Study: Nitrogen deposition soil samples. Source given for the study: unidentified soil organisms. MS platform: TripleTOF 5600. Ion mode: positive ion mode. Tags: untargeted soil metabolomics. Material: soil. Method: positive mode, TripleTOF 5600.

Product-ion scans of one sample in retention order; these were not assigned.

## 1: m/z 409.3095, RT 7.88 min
<pre>
409.3116,999
358.3714,109
321.2186,86
307.2146,96
266.1678,73
263.1715,78
239.1476,80
213.1294,121
195.1183,85
80.0522,120
</pre>

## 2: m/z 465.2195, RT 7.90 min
<pre>
430.3466,603
385.2837,999
299.1374,251
237.1592,336
235.1466,111
220.1220,618
181.0867,196
163.0737,139
134.0699,126
119.0842,159
</pre>

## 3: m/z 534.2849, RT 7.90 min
<pre>
517.2674,643
517.2328,698
499.4025,264
499.3662,158
263.1325,77
173.0800,108
133.0627,82
119.0861,999
107.0852,73
105.0726,169
</pre>

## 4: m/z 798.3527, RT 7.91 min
<pre>
749.3078,999
749.2751,975
693.2289,660
681.2452,141
681.2211,350
665.2439,93
625.1667,90
249.1079,71
247.0963,85
219.1006,60
</pre>

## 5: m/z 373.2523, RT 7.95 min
<pre>
373.2493,999
305.1873,258
223.1056,291
195.1100,275
163.0754,224
133.0661,315
105.0692,229
95.0848,238
91.0548,300
81.0702,214
</pre>

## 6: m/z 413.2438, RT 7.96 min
<pre>
395.3536,133
395.3087,133
395.2230,999
121.1042,148
95.0507,65
91.0554,128
81.0697,121
</pre>

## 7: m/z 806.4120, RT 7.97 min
<pre>
806.4144,197
789.3130,279
687.2964,195
585.2425,503
483.1833,999
451.1672,495
423.1827,509
321.1112,548
289.0870,739
228.2296,367
</pre>

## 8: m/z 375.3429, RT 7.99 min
<pre>
95.0841,934
88.0800,999
80.0487,571
57.0364,321
46.0667,217
</pre>

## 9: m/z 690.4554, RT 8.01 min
<pre>
655.4265,103
637.4229,25
413.2419,123
324.1364,91
259.1691,999
221.1152,60
217.1613,30
203.1065,43
85.0294,28
69.0721,25
</pre>

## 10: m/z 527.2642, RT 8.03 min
<pre>
473.3991,164
425.1895,207
393.1620,843
323.1329,225
292.1180,257
291.1020,999
228.2332,321
199.0762,283
179.0657,151
161.0587,413
</pre>

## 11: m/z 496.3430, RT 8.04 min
<pre>
496.3480,653
478.3224,31
299.2666,121
198.1446,29
184.0744,999
128.1054,32
124.9996,23
86.0952,117
75.0491,12
</pre>

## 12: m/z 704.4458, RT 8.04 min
<pre>
704.4557,999
669.3878,71
668.6162,143
651.4456,47
525.3858,42
427.3224,114
426.3273,38
375.2230,143
184.0750,25
</pre>

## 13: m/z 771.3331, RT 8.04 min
<pre>
771.3388,999
739.3373,69
739.3093,567
739.2677,69
736.4781,103
700.4783,134
653.2872,258
653.2294,323
313.0653,67
145.0657,46
</pre>

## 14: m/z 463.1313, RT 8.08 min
<pre>
355.0718,227
297.0803,145
281.0507,999
267.0032,147
265.0173,143
250.9652,55
248.9849,55
223.0622,451
207.0317,659
149.0434,92
</pre>

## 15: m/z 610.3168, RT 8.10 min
<pre>
557.4204,137
531.2824,999
397.1971,217
355.0663,519
281.0515,315
267.0039,154
221.0795,257
135.0796,135
119.0855,638
80.0508,394
</pre>

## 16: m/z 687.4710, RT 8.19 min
<pre>
687.4794,999
669.6195,141
319.2879,195
147.0702,33
</pre>

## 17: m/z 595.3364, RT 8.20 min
<pre>
572.3319,31
554.3202,20
554.2994,30
513.2836,282
511.3112,19
511.2739,999
496.2488,72
495.2403,86
341.2615,24
199.1346,39
</pre>

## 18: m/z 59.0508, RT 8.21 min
<pre>
59.0510,180
54.0129,15
53.0088,15
44.0300,36
43.0219,999
42.8908,14
42.0142,99
41.0433,74
</pre>

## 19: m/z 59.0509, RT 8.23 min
<pre>
59.0485,23
53.0068,34
51.9956,17
44.0283,100
43.0213,999
42.0239,16
42.0170,24
42.0134,104
41.0404,15
</pre>

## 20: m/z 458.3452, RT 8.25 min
<pre>
441.3266,364
423.3308,178
423.3120,89
405.3357,261
387.3238,85
363.3249,165
315.1764,999
209.1140,376
135.1165,201
133.1030,350
</pre>

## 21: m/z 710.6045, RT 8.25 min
<pre>
710.6143,65
693.5115,191
531.2438,84
463.3571,339
457.3833,259
350.2711,317
254.2484,999
161.0980,92
109.1025,101
83.0880,88
</pre>

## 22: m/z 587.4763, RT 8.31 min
<pre>
447.8368,141
338.2154,196
337.1902,999
336.1794,73
308.2586,117
308.2288,70
263.1731,173
177.1281,160
125.0957,74
122.0708,44
</pre>

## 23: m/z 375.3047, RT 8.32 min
<pre>
375.3063,999
254.9607,200
249.1682,791
157.1094,79
142.0748,187
105.0707,97
95.0881,92
91.0540,314
79.0560,166
69.0724,429
</pre>

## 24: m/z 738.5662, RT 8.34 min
<pre>
703.4784,20
459.3096,249
441.2953,21
333.2408,117
315.2315,999
280.2605,22
231.1420,23
219.2136,34
191.1062,34
149.1330,27
</pre>

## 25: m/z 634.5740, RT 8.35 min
<pre>
617.4312,521
355.3210,722
355.2808,176
355.1274,527
337.3117,999
319.2970,541
301.2924,465
291.2352,119
263.2359,245
107.0910,145
</pre>

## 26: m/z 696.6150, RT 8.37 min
<pre>
592.4143,40
417.3389,101
417.2993,42
399.3479,999
381.3368,177
325.3009,119
307.2874,152
280.2646,207
263.2298,80
149.1351,40
</pre>

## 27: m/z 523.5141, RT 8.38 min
<pre>
281.2723,309
280.2648,132
263.2382,170
246.2240,330
245.2315,123
244.2559,430
243.2504,999
242.2509,854
109.0981,165
107.0875,136
</pre>

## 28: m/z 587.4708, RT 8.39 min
<pre>
447.8611,204
338.1934,189
337.1895,668
307.7310,157
307.2251,67
302.2474,999
262.2251,62
184.0283,174
163.1483,66
109.1032,60
</pre>

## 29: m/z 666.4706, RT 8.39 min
<pre>
666.4690,850
648.6406,686
613.4501,222
387.2220,118
280.2669,999
263.2369,726
245.2298,141
137.0953,140
107.9694,156
81.0698,108
</pre>

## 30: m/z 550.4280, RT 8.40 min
<pre>
515.3896,999
441.3612,181
441.3393,81
423.3658,109
423.3450,128
423.3316,59
367.3218,285
349.3232,189
97.1029,57
80.0486,107
</pre>

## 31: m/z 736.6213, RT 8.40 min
<pre>
439.3532,366
439.3221,140
411.3614,321
280.2643,999
263.2338,701
245.2239,195
191.1780,115
149.1343,173
135.1161,145
95.0906,114
</pre>

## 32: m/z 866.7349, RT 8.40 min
<pre>
587.9935,120
587.9755,326
587.4761,639
448.3584,253
447.8553,463
337.1961,999
336.1851,330
308.2245,131
280.2603,209
262.2325,162
</pre>

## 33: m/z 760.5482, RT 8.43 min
<pre>
725.4634,19
481.3449,61
481.3221,31
481.2881,999
481.2624,185
463.3228,91
355.2159,131
302.2395,690
147.1192,25
</pre>

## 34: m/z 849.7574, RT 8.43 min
<pre>
571.0067,623
570.5048,999
570.4887,270
570.4761,101
481.2771,108
431.3983,88
430.9012,59
430.8756,554
291.7614,48
291.2458,145
</pre>

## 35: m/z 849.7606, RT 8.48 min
<pre>
571.0010,451
570.5307,182
570.5042,999
570.3237,95
440.3822,139
431.3728,96
430.8764,315
303.2462,138
302.2415,276
291.2493,304
</pre>

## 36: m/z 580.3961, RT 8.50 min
<pre>
562.4664,139
399.2054,67
313.2748,44
302.2455,999
301.2943,44
301.2428,44
301.1380,651
282.2812,56
233.2204,51
135.1118,58
</pre>

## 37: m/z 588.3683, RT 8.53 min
<pre>
588.3641,460
570.3545,97
504.2881,80
486.3196,84
486.2993,100
339.1893,140
309.1909,71
198.1275,999
169.0854,72
156.0824,123
</pre>

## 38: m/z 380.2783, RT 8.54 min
<pre>
352.1887,225
334.1772,999
332.1607,203
328.1371,186
222.1478,534
178.1221,160
164.0909,175
100.1156,180
94.0263,265
81.0202,307
</pre>

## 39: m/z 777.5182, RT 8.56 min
<pre>
760.4984,665
742.6096,938
498.3673,922
498.3240,999
498.2007,692
497.1796,537
355.2500,519
337.2457,600
189.1251,663
86.0975,479
</pre>

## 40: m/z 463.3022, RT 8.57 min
<pre>
445.3673,136
428.3422,381
427.3531,93
410.3342,174
355.2340,77
354.3102,123
177.0550,999
165.0920,188
145.0296,294
117.0325,69
</pre>

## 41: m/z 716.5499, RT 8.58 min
<pre>
699.5350,999
699.0513,143
681.4825,563
680.4818,141
413.3484,439
399.3365,108
384.3234,106
302.2512,281
93.0712,156
89.0622,382
</pre>

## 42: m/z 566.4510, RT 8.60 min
<pre>
531.4178,999
513.4175,78
513.3948,94
457.3776,113
439.3819,116
439.3600,58
438.3634,67
383.3377,99
268.2621,98
95.0867,65
</pre>

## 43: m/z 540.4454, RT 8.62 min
<pre>
523.4265,120
505.4571,64
327.2007,999
283.1756,48
239.1535,175
221.1379,127
177.1113,220
133.0862,403
105.0690,58
89.0605,316
</pre>

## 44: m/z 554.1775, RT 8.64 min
<pre>
371.1006,694
355.0701,999
339.0307,35
297.0832,54
281.0522,472
266.9985,510
265.0201,50
223.0651,419
207.0319,237
73.0483,153
</pre>

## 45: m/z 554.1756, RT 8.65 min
<pre>
371.1024,775
355.0691,999
341.0161,93
297.0827,100
281.0516,489
266.9986,524
265.0195,41
223.0639,404
207.0327,281
73.0479,148
</pre>

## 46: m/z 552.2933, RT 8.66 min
<pre>
325.1444,643
295.1277,380
193.0902,445
163.0763,999
161.0842,281
147.0826,402
145.0652,384
133.0654,593
121.0651,323
107.0507,620
</pre>

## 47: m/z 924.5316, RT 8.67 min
<pre>
924.5295,999
857.4747,149
853.5402,23
839.4511,57
809.4452,56
571.3104,19
493.3028,18
413.3655,125
373.2095,36
163.0789,37
</pre>

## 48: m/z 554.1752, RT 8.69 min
<pre>
371.1019,498
355.0685,999
341.0096,77
297.0797,125
281.0497,525
266.9984,359
256.2616,240
223.0637,446
207.0316,275
73.0472,106
</pre>

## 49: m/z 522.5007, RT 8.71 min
<pre>
522.5031,500
404.3843,122
403.8728,263
395.3841,93
395.3680,168
394.8757,999
278.2297,203
276.2522,62
267.7493,121
267.2498,482
</pre>

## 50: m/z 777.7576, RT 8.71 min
<pre>
759.5431,31
523.5174,39
522.9999,429
522.4990,999
404.3745,29
403.8788,159
395.3746,163
394.8745,413
267.2478,28
256.2617,166
</pre>

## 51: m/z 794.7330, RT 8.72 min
<pre>
667.1011,86
567.4385,523
539.9781,363
539.4796,999
538.9803,92
420.8581,62
412.3503,152
411.8496,448
411.3511,95
256.2635,455
</pre>

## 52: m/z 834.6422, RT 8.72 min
<pre>
799.5342,35
579.4902,999
579.3957,114
561.3785,646
533.4886,41
411.8474,25
324.2397,176
256.2623,25
177.0552,375
145.0291,47
</pre>

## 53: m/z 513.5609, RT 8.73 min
<pre>
258.2694,633
257.2663,999
256.2628,787
102.0920,19
88.0764,25
</pre>

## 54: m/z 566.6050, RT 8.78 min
<pre>
285.2871,280
284.2863,999
283.2818,748
282.2790,179
267.2573,136
266.2555,124
249.2486,95
248.2437,112
247.2407,66
97.1019,58
</pre>

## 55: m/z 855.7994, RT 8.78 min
<pre>
575.0338,463
574.5370,999
442.9095,41
434.3985,155
433.9025,498
413.4032,122
395.3882,77
293.2650,163
282.2784,309
247.2483,94
</pre>

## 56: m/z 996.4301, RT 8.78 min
<pre>
943.6938,84
575.0417,334
574.5323,593
434.4005,114
433.8968,43
304.2635,999
</pre>

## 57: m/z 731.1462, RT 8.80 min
<pre>
713.5071,113
450.3739,269
449.8724,747
449.3771,299
336.1931,90
309.7544,50
309.7370,248
309.2397,999
308.7609,99
282.2808,142
</pre>

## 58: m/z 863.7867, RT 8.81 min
<pre>
723.6647,31
723.6343,13
583.0233,258
582.5229,692
582.4575,17
582.3622,17
442.3879,363
441.8864,999
301.7578,127
301.2531,758
</pre>

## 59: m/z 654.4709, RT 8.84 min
<pre>
373.1793,724
331.1506,317
304.2592,999
282.2806,954
247.2384,315
207.0981,396
181.0884,360
163.0779,478
147.0803,373
133.0643,524
</pre>

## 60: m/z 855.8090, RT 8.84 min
<pre>
575.0665,51
575.0366,350
574.5248,999
574.4712,34
443.4029,40
442.9087,134
434.4048,246
433.8978,613
413.4128,38
293.2652,117
</pre>
